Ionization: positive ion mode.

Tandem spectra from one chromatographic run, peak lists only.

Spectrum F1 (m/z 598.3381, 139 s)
180.1021 100
162.0551 37
181.1055 36
208.0607 25
190.0500 15
182.1077 10
304.1733 8
305.1783 7
303.1698 4
306.1870 2
126.0915 2
124.0756 2
163.0587 2
209.0642 1
355.2645 1

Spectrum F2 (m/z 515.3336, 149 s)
95.0858 100
379.1837 89
124.0396 79
89.0602 78
133.0860 76
301.2153 72
424.6716 69
357.0568 68
64.0618 55

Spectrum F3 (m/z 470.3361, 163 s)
470.3365 100
321.2763 53
299.2577 13
456.2755 8
322.2803 3
70.0653 3
238.2142 2
345.8652 2
208.0550 2
50.9894 2

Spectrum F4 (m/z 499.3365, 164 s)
499.3352 100
484.3063 83
358.2036 13
372.2185 13
485.3105 12
218.1157 7
356.2585 5
128.8373 2
106.9338 2
70.0655 2
85.1010 1
177.9834 1
53.9377 1

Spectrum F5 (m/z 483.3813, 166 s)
187.0367 100
483.3781 28
319.2605 4
321.2771 3
188.0403 3
153.8406 1
68.0358 1
103.1429 1
112.0008 1

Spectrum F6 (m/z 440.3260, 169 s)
440.3252 100
165.0909 13
158.0340 13
305.2807 8
107.0855 7
135.1165 5
105.0701 4
95.0854 4
69.0704 3

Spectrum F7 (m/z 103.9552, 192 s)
62.9295 100
60.0812 40
58.0658 29
59.0608 28
87.0443 26

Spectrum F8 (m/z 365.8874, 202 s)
129.9876 100
62.9822 24
90.9767 21
69.0170 4

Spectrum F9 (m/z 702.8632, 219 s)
226.9516 100
158.9644 90
90.9767 79
362.9259 12
400.4818 7
402.6798 6
59.0497 6
144.9556 6
269.0056 6

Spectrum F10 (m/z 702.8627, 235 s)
226.9515 100
90.9769 76
158.9644 74
618.0297 7
281.8774 7
590.6199 7
472.2185 6
455.9517 6
353.3759 6

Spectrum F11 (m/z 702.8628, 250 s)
226.9520 100
158.9646 48
90.9767 41
362.9272 12
654.0294 8
291.0567 7
322.8980 6
75.8787 6
62.0939 4

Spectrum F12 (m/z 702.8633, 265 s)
226.9517 100
158.9640 55
90.9768 46
566.1547 6
133.9396 4

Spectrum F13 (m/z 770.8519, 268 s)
226.9513 100
158.9641 48
90.9768 31
662.8051 8
520.0654 7
365.1233 7
191.1689 6

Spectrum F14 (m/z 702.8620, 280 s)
226.9521 100
158.9642 76
90.9767 58
362.9244 7
483.0649 6
687.8206 5
521.2830 5
72.9378 4

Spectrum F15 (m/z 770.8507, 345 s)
226.9518 100
90.9767 54
158.9642 52
362.9266 17
430.9146 7
499.2354 4
681.9744 2
358.3848 2
79.1007 2
92.9350 1

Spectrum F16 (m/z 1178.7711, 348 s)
226.9518 100
158.9642 49
90.9767 37
362.9288 11
430.9110 6
226.9291 3
1101.6296 3
513.7368 3
287.7042 2
140.9092 2
234.1386 2

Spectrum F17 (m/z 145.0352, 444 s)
84.9599 100
122.0193 44
102.9703 26
121.9662 13
99.0441 13
120.9809 13
71.0495 3
56.9653 3
97.0077 3
127.0392 3
62.9294 3
98.0602 2
98.0964 2
85.9632 2
81.0340 2
103.9557 2
138.9914 2
135.0077 1

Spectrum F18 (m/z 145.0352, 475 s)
84.9598 100
122.0193 42
102.9703 24
120.9808 13
99.0441 13
121.9662 12
97.0077 3
71.0495 3
56.9653 3
127.0389 3
85.9631 2
98.0963 2
135.0077 2
98.0599 2
138.9918 2
62.9295 1
81.0337 1
100.1122 1

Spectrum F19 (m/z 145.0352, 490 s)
84.9598 100
122.0193 44
102.9703 26
99.0441 12
120.9808 12
121.9661 9
97.0077 3
56.9653 3
127.0388 3
71.0494 3
85.9633 2
98.0602 2
98.0966 2
138.9914 2
103.9557 1
135.0077 1
81.0336 1
62.9295 1

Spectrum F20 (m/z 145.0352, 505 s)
84.9598 100
122.0193 40
102.9703 24
120.9809 12
99.0440 12
121.9662 8
71.0495 3
97.0078 3
56.9653 3
127.0394 3
85.9632 2
98.0602 2
98.0966 2
135.0076 2
138.9913 1
81.0336 1
100.1122 1
85.0286 1

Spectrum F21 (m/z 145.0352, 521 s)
84.9598 100
122.0193 40
102.9703 24
120.9809 13
99.0441 12
121.9663 8
56.9652 3
97.0077 3
127.0392 3
71.0494 2
85.9631 2
135.0077 2
100.1122 2
138.9916 1
81.0337 1
98.0600 1
62.9295 1
98.0965 1

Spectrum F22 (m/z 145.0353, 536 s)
84.9599 100
122.0194 43
102.9704 24
120.9810 13
99.0442 12
121.9663 8
97.0078 3
56.9653 3
71.0496 3
127.0391 2
85.9633 2
138.9917 1
135.0078 1
98.0965 1
81.0336 1
62.9295 1
98.0600 1
100.1123 1

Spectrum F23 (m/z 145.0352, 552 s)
84.9599 100
122.0194 45
102.9704 25
99.0441 12
120.9809 11
121.9662 8
97.0077 4
56.9653 3
85.9634 3
71.0495 2
127.0390 2
135.0081 2
98.0600 2
98.0965 1
100.1123 1
81.0337 1
138.9916 1
116.9973 1

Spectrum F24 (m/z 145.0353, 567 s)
84.9598 100
122.0193 43
102.9703 27
120.9809 13
99.0441 11
121.9663 6
97.0077 3
56.9653 3
71.0495 3
85.9632 2
98.0600 2
127.0390 2
135.0079 2
100.1122 1
62.9295 1
81.0337 1
138.9914 1
85.0285 1
